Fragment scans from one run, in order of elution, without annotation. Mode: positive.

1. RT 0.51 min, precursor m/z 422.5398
82.9792 26
86.9733 29
112.8428 28
112.9934 17
131.0026 41
149.0133 48
167.0227 100
168.9815 30
212.9477 18
218.8884 35
221.9394 22
228.9153 18
246.9851 24
254.9155 24
293.1276 31
302.9379 40
307.9422 18
308.9847 27
313.2032 20
331.9579 19
374.9962 32
376.7114 38
377.0233 75
385.4202 18
386.0322 34
391.9738 20
393.9615 18
413.9846 18

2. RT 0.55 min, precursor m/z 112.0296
81.0108 4
84.0168 20
90.0173 6
93.0195 50
94.0182 7
97.0060 5
99.0215 20
102.0239 11
106.0276 3
112.0289 100

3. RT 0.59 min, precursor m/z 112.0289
82.9804 12
84.0144 19
88.0137 5
93.0204 100
97.0237 5
98.9748 4
99.0209 28
102.0275 9
106.0287 19
112.0287 63

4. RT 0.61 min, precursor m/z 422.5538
112.9881 22
113.9924 18
131.0022 100
149.0118 62
165.9433 16
167.0237 19
168.9997 23
186.9606 17
212.9146 22
243.9394 33
262.9323 19
288.9517 23
311.9683 32
329.9147 25
330.9460 23
331.8631 17
333.9440 19
355.1854 31
375.9627 17
376.7169 25
376.7520 19
377.0134 68
385.0265 24
388.2645 19
393.9705 42
397.0370 20
413.9743 19
416.9376 18

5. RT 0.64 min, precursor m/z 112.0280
84.0157 22
93.0202 48
97.0238 6
99.0221 36
102.0146 6
106.9622 5
112.0279 100

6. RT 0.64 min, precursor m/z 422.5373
115.9876 33
131.0031 100
138.9489 39
167.0160 36
168.0285 28
225.9079 38
227.9204 35
243.9409 53
245.9367 33
246.0747 36
246.9178 26
266.0033 26
266.9274 28
269.9356 26
280.8621 26
285.9595 38
290.9286 51
308.0172 34
309.9773 35
331.9523 30
340.8926 33
352.0137 37
358.9699 42
361.2157 33
376.7569 33
376.9819 38
379.0110 27
380.2192 28

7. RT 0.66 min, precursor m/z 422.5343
112.9892 12
131.0020 51
149.0131 100
185.0267 19
197.0126 20
226.9131 14
230.9267 21
246.9195 13
258.9436 13
270.9107 14
270.9425 12
274.9643 17
275.9851 18
287.9448 20
304.8870 17
305.9699 16
350.9076 12
352.0253 13
376.3420 15
376.7766 13
377.0163 64
378.0349 29
386.0278 32
386.9714 16
391.9731 13
392.2311 16
398.8720 17
413.9730 16

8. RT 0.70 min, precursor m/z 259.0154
131.0013 19
132.0048 16
149.0145 39
150.0150 7
166.9773 20
167.0083 7
167.0285 16
184.9890 39
185.0317 11
196.9216 5
199.0651 7
203.0016 13
213.0760 8
216.8745 8
219.1243 7
223.0491 100
231.0140 8
234.9500 12
237.0168 7
256.0132 7
257.2493 15

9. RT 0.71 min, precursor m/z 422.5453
131.0035 34
149.0129 25
151.0132 14
164.9796 15
168.0206 15
169.0185 13
191.9633 14
223.9369 14
227.9326 20
245.9259 16
245.9779 15
246.9186 13
252.8865 13
265.9492 17
286.0638 20
288.9273 25
289.9327 13
299.9865 16
332.2105 16
351.9620 13
356.9489 16
376.6892 16
376.7399 24
376.9803 14
377.0181 100
397.0458 18
415.0326 29
417.7610 15

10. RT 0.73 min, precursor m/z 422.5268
130.9995 73
149.0127 37
167.0255 50
181.9915 19
223.8821 17
227.9269 12
229.9223 16
230.9720 12
240.9690 12
248.9183 14
250.9208 15
250.9747 13
259.8773 12
261.9530 15
270.8970 12
274.9708 17
296.9735 14
308.9240 15
308.9818 12
347.2245 17
355.9509 14
373.9533 15
376.4599 22
377.0115 100
378.0192 18
378.6819 14
384.3512 24
411.0069 12

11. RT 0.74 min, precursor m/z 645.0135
283.8473 22
287.9787 30
301.8996 18
369.8860 38
416.0526 28
424.8652 40
435.9843 29
472.5018 28
495.7837 24
531.9882 26
538.8926 18
548.9030 24
581.9596 23
622.0118 18
622.0430 22
645.0159 100

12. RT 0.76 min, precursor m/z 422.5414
131.0026 100
149.0120 58
167.0296 20
168.0032 18
185.0281 24
185.9476 26
212.9168 18
215.9861 22
247.9273 22
261.1048 18
268.9306 23
269.9520 21
278.9599 19
286.9408 15
308.9831 17
313.9366 14
316.9366 14
318.9979 21
329.1797 16
331.8747 16
341.8730 23
345.9151 16
346.9852 15
366.9369 22
376.9148 21
377.0174 56
386.0226 23
397.9647 18

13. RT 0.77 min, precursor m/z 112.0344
75.0109 12
80.0129 8
84.0147 12
84.0280 10
86.9721 9
90.0187 18
93.0199 100
99.0193 38
103.0207 9
106.0301 10
109.0215 6

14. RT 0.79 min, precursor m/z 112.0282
75.0080 10
82.9773 6
84.0146 47
86.9761 10
93.0213 100
99.0212 30
102.0234 10
103.0248 7
112.0300 77

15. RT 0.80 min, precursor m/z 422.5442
112.0297 11
131.0000 45
149.0125 15
164.9707 10
167.0222 29
168.0262 18
171.0654 14
191.1801 12
204.9778 10
220.0305 16
240.0055 16
244.9140 12
245.9402 21
247.9457 17
263.9096 10
270.9338 11
289.9529 16
312.8748 11
327.0368 12
343.9597 13
368.8956 10
376.7550 10
377.0183 100
382.2303 15
384.0409 16
391.9665 18
394.0052 16
413.9770 20

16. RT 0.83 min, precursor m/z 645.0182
243.0596 86
282.9128 62
288.9188 57
298.8999 43
300.9295 70
316.3825 68
343.8967 65
390.8051 73
407.2701 68
410.8208 59
434.8143 70
460.0006 57
460.8306 89
468.8562 49
473.1278 54
484.1825 49
497.2751 89
517.8729 46
523.5522 59
535.8653 76
538.0702 65
540.0216 49
544.8475 65
545.8504 68
554.7836 65
569.8059 81
572.3346 100
583.2726 49

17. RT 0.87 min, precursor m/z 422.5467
98.9753 23
99.9795 16
118.9946 19
131.0039 48
149.0087 100
167.0221 46
182.9601 20
190.0351 17
191.9542 15
214.7724 21
221.9404 15
223.0453 30
247.9365 18
267.9362 22
274.7490 25
278.9219 21
286.9150 15
290.9273 17
301.0023 16
306.8571 22
317.9986 25
329.0107 16
350.1937 15
355.0942 18
367.0186 17
377.0165 75
378.0143 18
386.0208 61

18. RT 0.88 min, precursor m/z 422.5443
111.8892 32
112.9903 27
131.0021 94
149.0142 32
168.1111 43
181.0884 40
191.9235 30
219.9259 45
229.9144 32
236.8718 25
237.8823 34
249.9825 42
285.9606 28
286.9560 38
332.8065 33
338.9692 47
348.2422 36
355.1827 25
360.8176 26
370.8247 32
376.4563 70
376.6764 30
377.0194 100
377.7375 31
378.2981 24
390.8931 24
401.0420 31
401.1959 27

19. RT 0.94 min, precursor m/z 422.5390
100.9957 27
120.9811 24
134.9947 20
149.0117 100
167.0194 36
191.9607 22
201.9570 28
207.8580 16
222.9156 18
226.8768 16
227.9273 17
241.0566 16
252.9387 23
256.9149 21
264.9036 29
270.9254 20
271.0066 21
274.9325 19
290.9851 22
301.0591 23
336.8831 19
355.1915 25
376.7066 24
377.0154 93
384.9485 24
385.4747 24
386.0229 40
393.9757 17

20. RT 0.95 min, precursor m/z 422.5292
125.9915 15
131.0035 78
149.0126 45
151.0080 23
167.0298 29
171.0141 20
177.0071 18
185.0114 21
227.8985 21
246.9251 16
250.9631 19
307.9585 16
326.8788 26
331.1601 17
334.8166 19
342.9643 29
358.0319 17
367.0183 23
371.3077 15
375.2214 15
377.0207 100
377.4044 21
386.0267 66
388.9243 16
391.9727 17
393.9373 21
403.3069 18
420.9550 16

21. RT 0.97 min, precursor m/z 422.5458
117.0917 10
131.0044 36
140.9603 13
149.0125 28
150.0150 11
164.9598 12
167.0198 9
168.0018 8
203.0022 10
211.1038 8
230.9010 8
232.9153 9
245.9369 8
248.9205 8
253.9524 9
276.9790 9
289.9516 8
309.9465 12
311.9716 8
331.1461 8
337.8521 8
375.7522 9
375.9607 8
376.2217 10
376.9159 10
377.0174 100
377.7389 9
386.0122 10

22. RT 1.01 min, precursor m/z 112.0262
81.0044 9
84.0148 8
88.0250 14
88.9523 7
90.0155 8
93.0208 55
95.0134 4
97.0112 7
99.0200 25
102.0251 6
112.0278 100

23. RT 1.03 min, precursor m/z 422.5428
117.0918 31
131.0014 46
133.9963 21
167.0238 76
168.0243 41
180.9352 30
185.0367 28
229.9252 28
234.9791 25
243.9390 20
245.9331 21
279.0028 21
304.1141 24
312.9448 25
326.0113 22
333.9464 40
338.0102 31
346.9724 21
348.3890 21
356.0262 28
370.0471 21
374.3342 31
374.9419 25
376.7034 29
376.9706 28
377.0123 100
384.9682 27
393.9780 34

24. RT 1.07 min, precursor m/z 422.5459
131.0057 37
149.0107 58
167.0234 59
197.8930 26
227.2062 22
228.9761 29
240.9711 20
243.9401 27
245.9425 24
247.9314 27
250.0096 20
267.9407 25
269.9386 20
288.9347 22
288.9913 21
289.9892 29
291.8668 30
306.9355 29
313.9444 21
314.9157 32
345.3763 34
346.9489 25
376.6633 34
376.7409 75
377.0184 100
386.0154 33
413.9747 28
416.9683 27

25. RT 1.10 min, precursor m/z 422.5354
98.9725 13
130.9648 17
131.0023 47
149.0023 26
167.0216 27
194.9446 15
224.1662 24
246.9220 20
247.9293 18
266.8126 13
289.9480 16
292.9298 18
309.9560 14
318.7140 21
327.9571 29
329.9578 21
345.9168 30
357.9716 15
376.4327 17
376.4596 16
376.7425 16
377.0156 100
377.1616 19
386.0229 14
387.0234 19
392.8370 16
395.9650 13
397.0287 36

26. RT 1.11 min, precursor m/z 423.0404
85.1027 26
131.0009 100
149.0141 35
150.9763 32
166.9843 20
167.0218 19
167.9962 26
211.9074 20
212.9143 24
233.0071 31
241.2804 19
245.9388 19
269.9391 18
292.9390 32
314.8720 35
317.0037 27
328.7111 23
331.9495 31
338.9448 31
351.0057 26
355.9412 33
376.3755 18
376.7304 36
377.0168 96
378.7172 22
393.9671 30
397.0243 49

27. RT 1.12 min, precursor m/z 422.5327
131.0017 30
149.0124 72
151.0050 22
165.0201 22
167.0223 61
205.9612 21
242.9340 29
243.9376 34
245.9382 21
247.9266 49
287.9631 39
289.9525 23
297.9784 22
299.9942 29
307.9499 22
322.9386 22
329.9605 22
331.0046 22
360.2057 24
375.0119 32
376.4027 25
376.7540 28
377.0175 100
386.0243 46
386.3212 27
403.7961 26
410.8005 22
415.9660 30

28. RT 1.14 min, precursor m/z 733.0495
115.0340 7
149.0055 7
167.0268 7
287.1111 9
318.9961 10
377.0092 38
377.1387 15
385.0879 7
385.3951 8
386.0118 11
386.0405 10
392.8064 7
395.0382 13
406.4438 11
413.9734 7
469.8487 8
535.7278 9
539.9777 8
541.9955 7
563.9623 8
602.0070 8
615.7785 8
622.0390 29
623.0377 8
644.0142 100
645.0123 13
656.6794 8
691.9892 8

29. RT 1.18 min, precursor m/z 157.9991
106.9899 5
112.0281 100
116.9747 6
121.0339 16
123.0291 5
125.0016 10
149.0124 8
152.9727 5
153.9552 6

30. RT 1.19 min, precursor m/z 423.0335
119.0043 23
131.0020 79
132.0023 20
150.0151 26
167.0222 100
209.9382 23
229.9222 40
241.8709 21
246.9272 19
247.9346 15
254.9281 14
265.9487 13
291.8455 29
291.9292 20
302.9564 16
304.7503 31
313.9499 19
330.0104 27
331.9528 27
335.9464 21
347.9987 20
357.2154 27
366.8574 15
376.4079 35
376.9795 56
377.0200 43
393.9117 23
413.9842 14

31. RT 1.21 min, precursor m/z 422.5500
98.9740 24
131.0023 100
149.0127 68
150.0161 21
166.0377 17
167.0191 38
171.0136 19
205.9615 23
208.9224 20
208.9677 23
224.9126 18
243.9369 15
269.0101 21
291.9361 14
322.9388 23
325.9054 23
327.9933 30
330.9608 32
340.0224 31
348.9886 21
374.9389 20
377.0233 50
378.0071 24
386.0204 54
393.9655 22
411.9568 18

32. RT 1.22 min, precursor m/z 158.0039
84.0152 9
90.9486 6
99.0211 20
106.9877 16
108.9578 11
112.0283 100
112.0795 14
112.9891 9
116.9735 7
121.0340 56
125.0001 16
128.9545 8
131.9800 7
135.9445 5
142.1264 9
142.9852 10
145.0344 11
152.9984 8

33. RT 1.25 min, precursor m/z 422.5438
112.9914 23
131.0002 37
149.0137 46
149.1836 19
150.0184 22
167.0200 37
171.9510 25
227.2020 20
242.8501 17
243.9402 36
244.0708 27
245.9362 28
254.9245 18
277.0822 18
285.9568 17
289.9480 18
317.9956 20
331.2086 22
336.1804 18
337.1461 25
355.1964 22
376.1461 18
376.3843 31
376.7781 27
377.0179 100
377.3066 18
391.9714 23
393.9675 20

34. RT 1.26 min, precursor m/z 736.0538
115.0383 23
130.9994 6
149.0099 12
229.9210 11
254.9238 6
289.9478 7
304.9995 9
311.9407 6
376.6999 7
377.0096 22
377.4633 10
380.3506 11
387.0269 10
391.9819 6
410.8287 9
433.3459 6
454.8313 5
500.9118 7
504.7466 7
540.0016 13
602.0317 12
622.0283 38
623.0309 7
624.0335 5
639.8373 6
642.8060 5
644.0122 100
669.5648 7

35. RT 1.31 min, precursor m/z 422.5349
100.9893 29
131.0024 100
149.0111 60
167.0214 49
227.0340 16
227.9264 17
232.9907 20
254.9362 22
255.9912 28
265.8305 22
313.9460 17
319.8888 19
326.9343 26
331.1713 22
345.0107 29
346.9482 21
348.0277 39
357.4196 30
376.6935 23
376.7383 18
377.0201 64
377.2945 22
386.0291 27
393.9562 45
395.7954 17
405.0006 18

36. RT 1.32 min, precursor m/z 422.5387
131.0044 43
133.0871 18
149.0130 72
167.0221 36
170.9395 16
203.9884 16
209.9307 15
229.9257 38
244.9328 19
247.9170 15
254.9287 13
269.9500 17
271.8991 17
271.9353 30
272.9393 19
296.1859 13
312.9095 32
313.9484 19
321.8626 19
323.9222 19
333.8985 26
348.8507 16
373.9659 20
376.7943 19
377.0190 100
380.0750 18
386.0382 33
397.0375 16

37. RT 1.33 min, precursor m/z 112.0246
84.0151 36
90.0168 10
93.0208 100
99.0215 24
100.9410 5
102.0240 12
108.0247 9
112.0271 34

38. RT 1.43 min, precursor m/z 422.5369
131.0014 60
138.9870 26
149.0115 75
151.0064 24
153.0015 25
167.0221 26
168.0234 30
168.9895 19
169.0144 21
187.0083 19
194.9275 27
205.9221 19
212.9216 34
227.9207 38
245.9395 23
247.9952 31
266.9023 19
287.9471 53
289.9937 19
363.2081 30
369.8925 19
376.4544 55
376.7378 48
376.8840 41
376.9371 35
377.0220 100
391.9175 43
391.9792 20

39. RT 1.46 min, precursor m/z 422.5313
119.0046 44
130.9995 54
149.0120 100
188.9589 40
206.8766 32
229.9217 47
236.9358 26
245.9438 24
259.1342 22
274.8964 32
274.9371 33
278.9904 28
289.9433 60
311.9431 27
314.9465 32
317.9909 28
331.0998 27
353.0251 29
353.9529 24
363.3829 34
374.9481 27
375.0197 32
375.7592 38
375.9122 25
375.9694 22
377.0265 35
386.0245 84
403.9591 26

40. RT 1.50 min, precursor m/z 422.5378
86.9737 16
112.0581 15
112.9917 13
131.0013 55
136.0083 15
149.0106 51
161.1304 17
167.0202 37
222.0129 13
231.9287 14
259.0219 12
266.9370 16
271.9409 21
275.8805 17
291.9122 14
340.7944 16
350.4261 18
352.8202 22
367.1557 14
373.8995 17
374.4315 13
376.4488 20
376.7532 22
377.0118 100
377.9948 14
381.9030 23
397.0214 15
413.9462 13

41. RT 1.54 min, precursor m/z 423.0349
98.9741 35
131.0114 49
131.9591 43
149.0141 86
167.0236 72
171.1484 48
195.0167 42
204.9714 72
228.9695 46
229.9215 35
237.8969 66
245.9325 60
248.9221 38
254.9608 51
262.9460 57
274.9774 46
279.8825 37
289.9391 37
290.8448 40
308.9903 51
330.9444 43
377.0077 100
378.6528 37
385.8214 43
385.9529 78
385.9825 48
387.4185 40
418.9677 35

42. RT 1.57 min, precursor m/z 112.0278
75.0100 7
84.0141 7
90.0146 8
90.9492 4
93.0202 83
98.9453 6
99.0208 27
103.0218 7
112.0296 100

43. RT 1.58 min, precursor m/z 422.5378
131.0006 36
149.0126 26
167.0264 51
169.1254 18
170.9703 22
223.0417 23
226.9760 29
227.1966 32
227.9918 18
241.0609 22
244.9256 16
248.8648 17
253.0105 21
269.9808 21
277.2834 23
294.8673 18
294.9626 26
308.1702 20
330.9542 19
363.0170 18
374.9440 22
376.4591 22
376.9763 24
377.0206 100
377.8362 18
386.0253 46
393.7174 25
414.0870 29

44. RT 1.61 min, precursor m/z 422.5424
131.0024 25
137.0565 14
149.0121 100
167.0227 27
169.0255 16
200.1389 16
215.9317 19
228.0090 14
243.9431 30
274.9391 17
291.9407 14
293.9606 21
331.2780 14
343.1027 35
355.1035 14
360.2527 14
372.9500 22
373.8318 12
375.2001 15
377.0154 75
378.2428 14
380.8219 12
386.0205 14
393.9692 20
396.0682 18
404.8950 14
416.1147 12
420.9056 14

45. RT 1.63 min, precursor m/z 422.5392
85.1039 18
112.9956 25
131.0021 31
149.0133 56
167.0219 57
188.0199 22
191.0335 19
221.9391 16
229.9237 14
245.0256 20
251.1839 15
263.9475 16
274.9330 18
302.1400 17
313.9474 26
328.9138 15
328.9551 15
330.9791 13
333.1280 19
349.1450 16
350.0966 13
373.9525 21
376.4333 38
376.7399 19
376.8018 13
377.0223 100
377.2541 15
398.8351 18

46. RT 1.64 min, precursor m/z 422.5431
131.0032 50
132.0000 25
149.0099 45
153.0059 29
167.0233 29
198.8545 25
201.9620 23
204.9742 30
223.0477 23
227.9886 25
235.9635 23
246.9108 50
252.9310 21
267.9344 26
269.0468 21
269.9395 24
281.9093 21
286.9980 46
319.1074 27
353.9710 22
368.0898 30
376.6674 33
376.6942 29
377.0168 100
377.2095 23
385.2343 36
386.0102 55
393.9628 37

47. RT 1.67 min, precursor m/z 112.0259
75.0088 6
84.0161 18
89.9475 4
89.9639 4
90.0175 21
90.0533 4
91.0156 7
93.0206 82
99.0207 41
102.0270 7
103.0229 3
106.0253 9
112.0275 100

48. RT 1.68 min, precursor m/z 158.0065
82.9795 9
93.0198 17
97.0077 7
99.0191 15
103.0486 5
106.9895 17
107.9923 9
111.9701 8
112.0284 100
116.9764 7
121.0339 96
125.0024 43
130.9981 6
133.9810 9
139.9622 6
146.9678 17
149.0137 5
152.9924 7
153.9559 10
158.0098 10

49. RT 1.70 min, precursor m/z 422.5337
112.9909 9
131.0030 25
149.0119 53
165.0262 10
167.0231 18
169.0204 10
170.9858 19
185.0281 12
203.0531 17
223.0430 13
248.9854 10
270.9659 11
287.9582 13
291.0429 13
308.9948 15
315.9248 11
317.9957 11
351.0852 18
352.9399 10
353.9508 10
367.4426 13
377.0183 100
385.8932 11
386.0242 24
387.0203 15
397.0280 28
397.9636 12
398.0502 21

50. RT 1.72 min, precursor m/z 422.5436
98.9755 24
112.9915 26
119.0012 24
149.0100 100
151.0036 22
167.0253 74
168.9723 36
212.9110 28
212.9823 21
216.9181 24
228.9115 42
252.0826 24
262.9875 25
265.9409 26
270.0036 25
282.9362 30
311.9436 24
331.1748 32
332.9371 35
334.9211 23
337.9985 37
355.9457 27
369.2285 25
376.0543 23
377.0205 21
377.2556 28
385.4083 36
413.9831 21

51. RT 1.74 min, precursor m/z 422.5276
130.9995 62
133.9719 14
149.0138 50
167.0214 86
167.9377 20
177.0324 17
180.9770 16
182.9720 22
185.0316 16
223.0477 20
229.0334 18
244.8258 14
271.9379 16
276.1124 18
292.8480 20
322.9663 20
324.9649 22
331.9533 16
332.9472 25
339.0091 16
376.6971 18
376.7344 15
377.0152 100
377.1490 19
385.3293 23
386.0119 25
397.0302 26
412.7849 18

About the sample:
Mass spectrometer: maXis
Study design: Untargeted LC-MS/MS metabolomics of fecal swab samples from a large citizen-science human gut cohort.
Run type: blank
Dataset: AmericanGut3K dataset
